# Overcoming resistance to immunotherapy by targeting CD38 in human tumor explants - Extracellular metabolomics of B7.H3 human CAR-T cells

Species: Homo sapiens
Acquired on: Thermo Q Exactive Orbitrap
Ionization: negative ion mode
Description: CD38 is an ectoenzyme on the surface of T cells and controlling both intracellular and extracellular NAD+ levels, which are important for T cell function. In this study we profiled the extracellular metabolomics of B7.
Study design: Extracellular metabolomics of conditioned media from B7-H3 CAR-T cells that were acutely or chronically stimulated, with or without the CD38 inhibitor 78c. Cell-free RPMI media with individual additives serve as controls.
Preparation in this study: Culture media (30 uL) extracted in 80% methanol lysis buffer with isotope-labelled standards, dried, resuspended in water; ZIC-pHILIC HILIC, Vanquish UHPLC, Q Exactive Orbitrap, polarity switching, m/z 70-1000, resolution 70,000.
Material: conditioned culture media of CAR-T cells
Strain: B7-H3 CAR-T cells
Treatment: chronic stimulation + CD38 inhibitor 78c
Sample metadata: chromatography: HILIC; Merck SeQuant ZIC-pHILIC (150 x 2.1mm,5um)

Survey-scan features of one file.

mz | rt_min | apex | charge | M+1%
187.071 | 5.88 | 3.1e5 | - | -
289.985 | 5.90 | 5.0e5 | - | -
219.175 | 5.90 | 4.0e5 | - | -
272.882 | 5.90 | 3.4e5 | - | -
281.150 | 5.90 | 2.8e5 | - | -
229.035 | 5.90 | 2.8e5 | - | -
261.078 | 5.92 | 9.0e5 | - | -
243.067 | 5.92 | 8.3e5 | - | -
366.963 | 5.92 | 7.8e5 | - | -
233.083 | 5.92 | 5.8e5 | - | -
246.033 | 5.92 | 3.7e5 | - | -
155.046 | 5.92 | 3.2e5 | - | -
202.072 | 5.92 | 2.9e5 | - | -
287.989 | 5.94 | 1.1e6 | - | -
294.993 | 5.94 | 8.9e5 | - | -
237.004 | 5.94 | 5.4e5 | - | -
189.003 | 5.94 | 3.7e5 | - | -
269.978 | 5.95 | 1.4e6 | - | -
242.101 | 5.95 | 7.4e5 | - | -
230.052 | 5.95 | 4.2e5 | - | -
236.008 | 5.95 | 2.9e5 | - | -
245.030 | 5.97 | 2.9e6 | - | -
132.091 | 5.97 | 1.9e6 | - | -
130.095 | 5.97 | 1.2e6 | - | -
178.072 | 5.97 | 1.1e6 | - | -
130.096 | 5.97 | 9.6e5 | - | -
130.126 | 5.97 | 6.9e5 | - | -
130.071 | 5.97 | 6.3e5 | - | -
348.952 | 5.97 | 6.3e5 | - | -
271.974 | 5.97 | 6.3e5 | - | -
231.049 | 5.97 | 6.0e5 | - | -
272.971 | 5.97 | 4.8e5 | - | -
256.028 | 5.97 | 4.1e5 | - | -
290.982 | 5.97 | 3.8e5 | - | -
340.051 | 5.97 | 3.4e5 | - | -
409.024 | 5.97 | 2.8e5 | - | -
299.057 | 5.97 | 2.7e5 | - | -
293.996 | 5.97 | 2.7e5 | - | -
247.062 | 5.99 | 2.9e6 | 1 | 12
403.068 | 5.99 | 1.1e6 | - | -
267.073 | 5.99 | 6.2e5 | - | -
130.104 | 5.99 | 6.2e5 | - | -
169.061 | 5.99 | 6.1e5 | - | -
89.034 | 5.99 | 6.0e5 | - | -
261.042 | 5.99 | 4.9e5 | - | -
228.993 | 5.99 | 4.0e5 | - | -
217.082 | 5.99 | 3.9e5 | - | -
145.014 | 6.01 | 2.6e6 | - | -
226.996 | 6.01 | 9.8e5 | - | -
351.019 | 6.01 | 3.5e5 | - | -
176.028 | 6.01 | 2.9e5 | - | -
116.071 | 6.03 | 1.7e6 | - | -
222.016 | 6.03 | 8.3e5 | - | -
269.050 | 6.03 | 4.2e5 | - | -
130.082 | 6.05 | 2.7e6 | - | -
187.033 | 6.05 | 2.0e6 | - | -
262.097 | 6.05 | 1.7e6 | - | -
327.100 | 6.05 | 9.0e5 | - | -
198.040 | 6.05 | 6.5e5 | - | -
367.068 | 6.05 | 5.0e5 | - | -
206.067 | 6.05 | 3.9e5 | - | -
176.092 | 6.05 | 3.7e5 | - | -
402.072 | 6.05 | 3.0e5 | - | -
229.082 | 6.07 | 2.1e6 | - | -
359.079 | 6.07 | 8.8e5 | - | -
301.019 | 6.07 | 4.5e5 | - | -
218.066 | 6.07 | 3.7e5 | - | -
163.024 | 6.07 | 3.6e5 | - | -
159.030 | 6.07 | 3.1e5 | - | -
365.089 | 6.07 | 3.0e5 | - | -
298.989 | 6.09 | 1.9e6 | - | -
89.046 | 6.09 | 9.4e5 | - | -
130.127 | 6.09 | 7.5e5 | - | -
186.053 | 6.09 | 4.9e5 | - | -
372.970 | 6.09 | 3.5e5 | - | -
89.033 | 6.11 | 6.6e5 | - | -
219.077 | 6.11 | 5.1e5 | - | -
187.025 | 6.11 | 3.7e5 | - | -
344.975 | 6.11 | 3.0e5 | - | -
375.074 | 6.13 | 3.8e5 | - | -
130.098 | 6.13 | 3.2e5 | - | -
99.008 | 6.15 | 6.9e5 | - | -
306.083 | 6.15 | 2.7e5 | - | -
337.041 | 6.17 | 8.6e5 | - | -
256.236 | 6.17 | 2.9e5 | - | -
172.025 | 6.18 | 1.1e6 | - | -
151.061 | 6.18 | 4.7e5 | - | -
307.066 | 6.18 | 3.5e5 | - | -
340.070 | 6.18 | 2.9e5 | - | -
114.024 | 6.20 | 1.6e6 | - | -
225.064 | 6.20 | 1.4e6 | 1 | 14
233.029 | 6.20 | 7.6e5 | - | -
293.033 | 6.20 | 6.3e5 | - | -
248.973 | 6.20 | 3.1e5 | - | -
91.028 | 6.22 | 2.9e6 | - | -
429.153 | 6.22 | 6.1e5 | - | -
128.030 | 6.22 | 5.6e5 | - | -
177.040 | 6.22 | 3.3e5 | - | -
364.052 | 6.24 | 8.9e5 | - | -
302.000 | 6.24 | 5.5e5 | - | -
112.988 | 6.24 | 3.8e5 | - | -
113.024 | 6.24 | 3.3e5 | - | -
204.079 | 6.24 | 3.1e5 | - | -
288.040 | 6.26 | 1.1e6 | - | -
116.050 | 6.26 | 9.9e5 | - | -
275.057 | 6.26 | 9.6e5 | - | -
243.031 | 6.26 | 5.2e5 | - | -
223.008 | 6.26 | 4.2e5 | - | -
256.028 | 6.26 | 2.8e5 | - | -
89.010 | 6.26 | 2.7e5 | - | -
188.048 | 6.28 | 1.3e6 | - | -
211.008 | 6.28 | 7.7e5 | - | -
186.972 | 6.28 | 6.6e5 | - | -
142.066 | 6.28 | 4.9e5 | - | -
161.009 | 6.28 | 4.3e5 | - | -
192.998 | 6.30 | 2.2e6 | - | -
191.019 | 6.30 | 1.4e6 | - | -
385.024 | 6.30 | 9.8e5 | - | -
89.047 | 6.30 | 8.5e5 | - | -
186.036 | 6.30 | 7.6e5 | - | -
201.088 | 6.30 | 6.0e5 | - | -
192.001 | 6.30 | 5.6e5 | - | -
367.014 | 6.30 | 3.7e5 | - | -
141.019 | 6.30 | 3.4e5 | - | -
111.008 | 6.32 | 8.0e5 | - | -
201.037 | 6.34 | 2.4e6 | 1 | 10
186.054 | 6.34 | 7.5e5 | - | -
319.077 | 6.34 | 5.1e5 | - | -
112.988 | 6.34 | 3.4e5 | - | -
260.057 | 6.34 | 3.0e5 | - | -
154.057 | 6.36 | 2.8e6 | - | -
354.107 | 6.36 | 9.9e5 | - | -
89.046 | 6.36 | 8.8e5 | - | -
322.040 | 6.36 | 7.8e5 | - | -
261.061 | 6.36 | 6.7e5 | - | -
90.030 | 6.36 | 4.0e5 | - | -
307.047 | 6.36 | 3.1e5 | - | -
158.061 | 6.36 | 2.9e5 | - | -
100.040 | 6.38 | 5.1e5 | - | -
190.035 | 6.38 | 4.1e5 | - | -
303.054 | 6.39 | 6.0e5 | - | -
285.085 | 6.39 | 3.4e5 | - | -
128.030 | 6.43 | 9.0e5 | - | -
299.068 | 6.43 | 4.5e5 | - | -
187.071 | 6.43 | 3.9e5 | - | -
248.066 | 6.43 | 3.5e5 | - | -
925.720 | 6.43 | 3.1e5 | - | -
116.035 | 6.43 | 3.1e5 | - | -
257.077 | 6.43 | 2.8e5 | - | -
240.049 | 6.45 | 3.7e5 | - | -
128.038 | 6.47 | 1.9e6 | - | -
187.054 | 6.47 | 1.2e6 | - | -
166.054 | 6.47 | 8.0e5 | - | -
128.041 | 6.47 | 7.6e5 | - | -
222.011 | 6.47 | 6.3e5 | - | -
128.042 | 6.47 | 4.9e5 | - | -
225.024 | 6.49 | 9.8e5 | - | -
128.030 | 6.49 | 9.0e5 | - | -
101.024 | 6.49 | 8.0e5 | - | -
187.056 | 6.49 | 4.6e5 | - | -
251.094 | 6.49 | 3.7e5 | - | -
187.013 | 6.49 | 3.7e5 | - | -
127.996 | 6.49 | 2.8e5 | - | -
121.050 | 6.51 | 2.6e6 | - | -
279.059 | 6.51 | 2.3e6 | - | -
89.014 | 6.51 | 5.7e5 | - | -
224.028 | 6.51 | 3.3e5 | - | -
187.061 | 6.51 | 3.1e5 | - | -
128.074 | 6.53 | 2.9e5 | - | -
179.056 | 6.53 | 2.8e5 | - | -
150.017 | 6.55 | 1.8e6 | - | -
89.047 | 6.55 | 8.5e5 | - | -
323.041 | 6.55 | 6.8e5 | - | -
147.047 | 6.55 | 5.3e5 | - | -
89.034 | 6.55 | 3.1e5 | - | -
302.099 | 6.55 | 2.9e5 | - | -
187.111 | 6.57 | 5.1e5 | - | -
186.974 | 6.57 | 3.7e5 | - | -
430.084 | 6.57 | 2.9e5 | - | -
309.025 | 6.57 | 2.8e5 | - | -
371.120 | 6.61 | 2.7e5 | - | -
171.027 | 6.62 | 5.3e5 | - | -
232.020 | 6.62 | 3.5e5 | - | -
280.063 | 6.62 | 3.1e5 | - | -
89.027 | 6.64 | 2.1e6 | - | -
187.035 | 6.64 | 1.1e6 | - | -
202.119 | 6.66 | 4.3e5 | - | -
283.068 | 6.68 | 3.1e5 | - | -
310.096 | 6.70 | 6.9e5 | - | -
123.902 | 6.70 | 3.1e5 | - | -
128.030 | 6.72 | 7.1e5 | - | -
111.008 | 6.76 | 1.1e6 | - | -
99.006 | 6.78 | 7.7e5 | - | -
232.924 | 6.78 | 6.1e5 | - | -
174.002 | 6.78 | 5.6e5 | - | -
277.073 | 6.78 | 3.6e5 | - | -
150.042 | 6.78 | 3.5e5 | - | -
181.009 | 6.78 | 2.9e5 | - | -
128.030 | 6.80 | 5.7e5 | - | -
89.021 | 6.82 | 7.3e5 | - | -
